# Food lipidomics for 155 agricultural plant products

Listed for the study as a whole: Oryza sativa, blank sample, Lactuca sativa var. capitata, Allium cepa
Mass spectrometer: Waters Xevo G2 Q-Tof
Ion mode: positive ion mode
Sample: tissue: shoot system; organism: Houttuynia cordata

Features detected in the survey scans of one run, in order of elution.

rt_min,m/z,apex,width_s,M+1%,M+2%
1.42,327.217,6.3e2,3,-,-
1.42,302.208,3.0e2,2,-,-
1.43,235.166,4.0e2,2,-,-
1.43,188.962,7.1e2,2,-,-
1.43,190.960,6.8e2,2,-,-
1.43,432.342,5.4e2,3,-,-
1.43,241.183,4.9e2,2,-,-
1.43,261.243,2.8e2,3,-,-
1.43,583.412,3.4e2,2,-,-
1.43,633.404,3.4e2,2,-,-
1.43,558.358,3.3e2,3,-,-
1.43,240.103,2.8e2,6,-,-
1.44,277.226,4.8e2,2,-,-
1.44,149.027,4.5e2,3,-,-
1.44,247.230,3.5e2,2,-,-
1.44,144.984,3.4e2,4,-,-
1.44,476.334,3.0e2,3,-,-
1.44,599.409,9.0e2,4,-,-
1.45,874.494,4.7e2,2,-,-
1.45,197.001,4.0e2,3,-,-
1.45,873.470,3.6e2,3,-,-
1.45,327.212,7.6e2,2,-,-
1.45,299.240,5.7e2,4,-,-
1.46,171.149,9.5e2,6,-,-
1.46,714.257,4.1e2,1,-,-
1.46,144.980,3.4e2,3,-,-
1.46,405.358,1.4e3,4,-,-
1.46,489.369,9.2e2,3,-,-
1.46,298.237,2.1e3,6,-,-
1.46,190.960,6.1e2,4,-,-
1.46,277.221,4.7e2,2,-,-
1.46,321.228,3.5e2,3,-,-
1.47,279.161,5.6e2,2,-,-
1.47,141.958,5.0e2,2,-,-
1.47,251.186,3.4e2,2,-,-
1.47,318.242,1.5e3,5,-,-
1.47,241.178,7.4e2,3,-,-
1.47,163.036,5.0e2,2,-,-
1.47,305.250,2.9e2,2,-,-
1.48,188.958,6.8e2,9,-,-
1.48,277.215,6.2e2,6,-,-
1.48,600.416,4.1e2,2,-,-
1.48,347.242,6.1e2,6,-,-
1.48,301.216,3.0e2,3,-,-
1.49,872.485,8.5e2,2,-,-
1.49,497.363,5.1e2,2,-,-
1.50,497.387,7.0e2,3,-,-
1.50,545.143,5.4e2,4,-,-
1.50,391.265,4.4e2,3,-,-
1.50,518.322,3.6e2,2,-,-
1.50,198.189,8.7e2,2,-,-
1.50,190.955,6.3e2,3,-,-
1.50,476.325,5.1e2,2,-,-
1.50,476.356,3.9e2,2,-,-
1.50,618.421,3.6e2,3,-,-
1.50,301.208,3.5e2,2,-,-
1.50,498.376,4.0e2,4,-,-
1.51,410.271,1.5e3,2,34,-
1.51,332.318,2.8e2,2,-,-
1.52,319.247,5.8e2,1,-,-
1.52,221.153,3.6e2,7,-,-
1.52,163.041,3.2e2,5,-,-
1.52,114.093,7.5e2,2,-,-
1.52,149.023,6.4e2,4,-,-
1.52,170.130,5.4e2,2,-,-
1.52,490.366,5.1e2,4,-,-
1.52,305.213,5.1e2,7,-,-
1.53,149.932,8.1e2,10,-,-
1.53,714.252,4.4e2,1,-,-
1.53,447.372,3.4e2,3,-,-
1.53,383.266,3.4e2,3,-,-
1.53,213.185,8.4e2,5,-,-
1.53,327.210,6.5e2,2,-,-
1.53,144.983,4.3e2,5,-,-
1.53,476.363,3.5e2,3,-,-
1.53,196.996,2.8e2,3,-,-
1.53,873.488,5.2e2,4,-,-
1.53,182.986,4.0e2,1,-,-
1.53,353.268,3.5e2,9,-,-
1.53,303.047,2.8e2,3,-,-
1.54,348.254,6.2e2,1,-,-
1.54,545.153,5.1e2,1,-,-
1.54,327.215,4.1e2,3,-,-
1.54,374.338,3.6e2,4,-,-
1.54,355.101,2.7e2,3,-,-
1.54,446.361,1.1e3,5,-,-
1.54,277.220,4.8e2,1,-,-
1.54,310.234,4.5e2,2,-,-
1.54,129.102,3.1e2,4,-,-
1.55,475.350,2.0e3,4,-,-
1.55,490.348,1.4e3,4,-,-
1.55,171.148,7.3e2,3,-,-
1.55,480.385,7.0e2,2,-,-
1.55,197.001,3.9e2,2,-,-
1.55,181.119,2.9e2,3,-,-
1.55,382.255,4.4e2,4,-,-
1.55,872.497,3.2e2,4,-,-
1.55,590.419,3.1e2,1,-,-
1.55,183.106,2.7e2,2,-,-
1.56,446.352,5.8e2,3,-,-
1.56,215.024,2.8e2,3,-,-
1.56,348.246,2.7e2,5,-,-
1.57,118.090,4.7e2,2,-,-
1.57,213.184,3.6e2,2,-,-
1.57,584.345,2.7e2,3,-,-
1.58,302.304,4.3e2,2,-,-
1.58,348.252,5.4e2,4,-,-
1.58,181.123,4.3e2,4,-,-
1.59,585.424,9.8e2,6,-,-
1.59,388.357,5.8e2,2,-,-
1.59,480.376,4.6e2,2,-,-
1.59,349.250,4.2e2,1,-,-
1.59,144.980,2.8e2,5,-,-
1.59,198.186,7.3e2,6,-,-
1.59,491.350,4.7e2,1,-,-
1.59,149.930,8.0e2,3,-,-
1.59,188.958,7.4e2,4,-,-
1.59,494.286,5.0e2,3,-,-
1.59,149.026,4.1e2,4,-,-
1.60,181.084,5.6e2,2,-,-
1.60,301.209,5.4e2,2,-,-
1.60,207.156,3.4e2,2,-,-
1.60,494.296,3.1e2,3,-,-
1.60,197.005,2.8e2,3,-,-
1.60,446.356,3.1e2,2,-,-
1.61,475.164,5.4e2,6,-,-
1.61,295.216,3.6e2,2,-,-
1.61,129.107,3.0e2,2,-,-
1.61,520.326,5.4e2,2,-,-
1.61,219.173,3.0e2,2,-,-
1.62,410.287,3.8e2,3,-,-
1.62,290.209,3.5e2,2,-,-
1.62,149.021,4.8e2,3,-,-
1.62,872.480,5.3e2,6,-,-
1.63,520.334,4.3e2,1,-,-
1.63,600.418,3.4e2,4,-,-
1.63,196.997,4.2e2,3,-,-
1.63,255.229,3.8e2,3,-,-
1.63,399.266,3.2e2,5,-,-
1.64,111.091,3.3e2,6,-,-
1.64,432.340,3.0e2,3,-,-
1.64,520.350,6.4e2,2,-,-
1.64,601.424,5.5e2,8,-,-
1.64,524.376,4.5e2,2,-,-
1.64,155.977,3.5e2,3,-,-
1.64,254.249,3.1e2,2,-,-
1.64,283.210,2.7e2,2,-,-
1.65,190.962,6.5e2,4,-,-
1.65,403.237,4.2e2,2,-,-
1.65,599.410,3.8e2,4,-,-
1.65,199.170,8.6e2,6,-,-
1.65,144.985,3.5e2,4,-,-
1.65,436.287,3.0e2,1,-,-
1.65,716.261,2.8e2,2,-,-
1.66,873.481,7.4e2,2,-,-
1.66,571.413,2.9e2,2,-,-
1.66,182.985,2.7e2,3,-,-
1.66,1014.317,8.5e2,2,-,-
1.66,155.143,6.2e2,3,-,-
1.66,403.231,4.7e2,3,-,-
1.67,173.151,5.2e2,2,-,-
1.67,197.184,5.7e2,2,-,-
1.67,287.225,2.9e2,2,-,-
1.68,197.191,6.7e2,4,-,-
1.68,505.316,4.6e2,4,-,-
1.68,449.349,3.8e2,1,-,-
1.68,714.241,3.7e2,2,-,-
1.68,163.041,3.2e2,4,-,-
1.68,872.489,8.6e2,4,77,-
1.68,1014.065,7.9e2,6,-,-
1.68,181.119,3.9e2,3,-,-
1.68,177.053,3.0e2,2,-,-
1.69,170.129,6.7e2,3,-,-
1.69,169.125,6.0e2,1,-,-
1.69,391.259,3.9e2,6,-,-
1.69,585.440,3.0e2,2,-,-
1.69,197.002,2.8e2,3,-,-
1.69,1013.805,9.2e2,4,-,-
1.69,171.152,5.5e2,4,-,-
1.69,616.411,3.0e2,2,-,-
1.69,241.209,2.7e2,2,-,-
1.69,114.092,5.9e2,2,-,-
1.69,1014.038,4.7e2,3,-,-
1.69,391.280,4.5e2,3,-,-
1.69,1013.314,3.4e2,4,-,-
1.69,449.338,3.4e2,2,-,-
1.70,418.343,7.7e2,2,-,-
1.70,436.357,6.2e2,2,-,-
1.70,618.439,1.7e3,2,-,-
1.70,520.336,1.5e3,4,-,-
1.70,601.413,9.3e2,2,-,-
1.70,301.214,6.3e2,3,-,-
1.70,617.429,5.4e2,2,-,-
1.70,198.190,3.4e2,2,-,-
1.71,418.369,8.7e2,4,-,-
1.71,419.325,5.4e2,2,-,-
1.71,221.154,3.4e2,2,-,-
1.71,190.956,9.8e2,1,-,-
1.71,435.285,2.9e2,3,-,-
1.71,111.117,2.9e2,10,-,-
